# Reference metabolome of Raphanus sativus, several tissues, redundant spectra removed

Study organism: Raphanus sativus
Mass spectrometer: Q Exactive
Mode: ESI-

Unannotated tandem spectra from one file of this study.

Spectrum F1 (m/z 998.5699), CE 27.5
Mass: 71.082 81.220 106.276 118.958 207.729 535.092
Int.: 999 451 430 549 527 526

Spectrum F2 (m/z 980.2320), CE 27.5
Mass: 133.030 135.045 161.025 179.035 221.046 227.035 255.030 256.036 281.068 284.033 285.041 286.044 447.094 469.135 470.136 755.183 756.184 917.237
Int.: 196 127 687 166 71 279 475 69 68 515 999 71 396 623 54 896 134 182

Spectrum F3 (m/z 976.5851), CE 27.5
Mass: 85.881 195.966 463.686 494.022 563.479 684.209 769.737 772.048 969.121
Int.: 651 857 749 809 907 886 837 827 999

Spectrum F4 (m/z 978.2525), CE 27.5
Mass: 227.035 255.030 284.033 285.040 286.044 431.098 432.102 769.199 915.254
Int.: 197 294 333 999 63 642 54 111 45

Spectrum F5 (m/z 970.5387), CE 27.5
Mass: 161.861 283.713 376.375 412.842 465.422 806.025 890.287
Int.: 923 999 992 785 890 825 912

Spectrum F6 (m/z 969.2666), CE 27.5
Mass: 71.014 115.004 133.014 159.045 173.061 187.076 202.064 203.108 231.103 275.093 276.096
Int.: 73 50 46 85 47 228 52 63 105 999 60

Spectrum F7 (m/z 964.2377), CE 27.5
Mass: 133.030 135.045 161.025 179.035 221.045 227.035 255.030 256.037 281.067 284.033 285.041 431.098 469.135 470.138 755.184 756.186 901.241 902.242
Int.: 267 136 866 199 76 288 379 58 79 399 695 286 999 80 423 63 210 54

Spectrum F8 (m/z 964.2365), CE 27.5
Mass: 73.029 133.030 135.045 161.025 179.035 221.046 227.035 255.030 281.067 284.033 285.041 286.044 431.098 469.135 755.183 756.186 901.241 902.244
Int.: 60 236 160 904 196 73 348 491 69 500 999 61 299 691 480 82 332 69

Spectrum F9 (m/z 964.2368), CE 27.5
Mass: 227.035 255.030 256.037 284.033 285.040 286.044 417.083 418.086 483.152 769.199
Int.: 193 289 41 358 999 67 621 61 40 135

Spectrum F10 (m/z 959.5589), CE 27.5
Mass: 183.139 201.113 213.150 241.145 249.186 293.212 311.223 312.227 397.135
Int.: 149 122 48 47 54 47 999 75 98

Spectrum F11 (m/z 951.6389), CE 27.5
Mass: 115.004 155.108 273.134
Int.: 46 999 515

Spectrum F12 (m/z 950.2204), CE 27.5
Mass: 133.030 135.045 161.025 179.035 221.045 227.035 255.030 256.037 281.066 284.033 285.040 286.045 417.083 469.135 470.137 755.183 756.186 887.227
Int.: 210 138 742 165 46 314 353 60 77 492 999 66 404 733 60 838 113 129

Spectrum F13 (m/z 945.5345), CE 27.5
Mass: 78.959 96.970 152.996 431.220 432.223
Int.: 565 70 999 364 41

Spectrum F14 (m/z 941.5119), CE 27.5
Mass: 71.014 192.116 205.123 220.147 221.155 222.158 236.105 237.109 293.176 294.180
Int.: 77 70 40 389 999 56 888 56 520 43

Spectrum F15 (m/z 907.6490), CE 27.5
Mass: 211.134 229.144 230.148 677.497 678.500
Int.: 74 999 55 341 67

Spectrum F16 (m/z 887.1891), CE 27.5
Mass: 95.050 105.035 133.030 177.019 293.031
Int.: 53 192 999 719 48

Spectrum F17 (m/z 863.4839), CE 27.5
Mass: 71.014 78.959 78.986 79.957 80.965 94.981 101.025 122.976 125.024 134.976 148.992 152.986 164.986 225.008 255.232 863.483
Int.: 91 40 75 193 952 216 39 42 40 70 73 62 149 223 49 999

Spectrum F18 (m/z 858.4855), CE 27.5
Mass: 61.988
Int.: 999

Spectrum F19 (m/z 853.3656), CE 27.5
Mass: 61.988 183.045 227.035 255.030 256.034 283.025 284.030 285.040 430.090 431.099 707.307 708.310 853.365
Int.: 91 42 70 511 47 999 166 272 155 81 139 42 410

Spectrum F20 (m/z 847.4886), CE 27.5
Mass: 71.014 78.986 79.957 80.965 94.981 106.981 134.976 148.991 152.986 164.986 225.008 847.488
Int.: 96 73 206 999 204 40 62 69 66 122 183 877

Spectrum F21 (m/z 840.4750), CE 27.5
Mass: 61.988
Int.: 999

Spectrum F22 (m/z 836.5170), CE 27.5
Mass: 61.988
Int.: 999

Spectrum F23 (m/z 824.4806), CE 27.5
Mass: 61.988
Int.: 999

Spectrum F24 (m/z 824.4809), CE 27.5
Mass: 61.988
Int.: 999

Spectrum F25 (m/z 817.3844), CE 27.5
Mass: 59.014 61.988 80.965 141.017 277.216 397.135
Int.: 999 63 53 556 50 116

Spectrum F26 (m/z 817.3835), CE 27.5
Mass: 59.014 61.988 80.965 141.017 277.217 359.220 397.136
Int.: 999 66 51 562 71 45 95

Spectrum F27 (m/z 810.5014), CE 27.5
Mass: 61.988
Int.: 999

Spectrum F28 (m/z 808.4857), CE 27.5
Mass: 61.988
Int.: 999

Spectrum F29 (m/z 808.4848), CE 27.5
Mass: 61.988
Int.: 999

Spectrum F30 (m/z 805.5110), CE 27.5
Mass: 61.988 111.082 195.139 277.217 291.197 292.200
Int.: 56 78 56 50 999 96
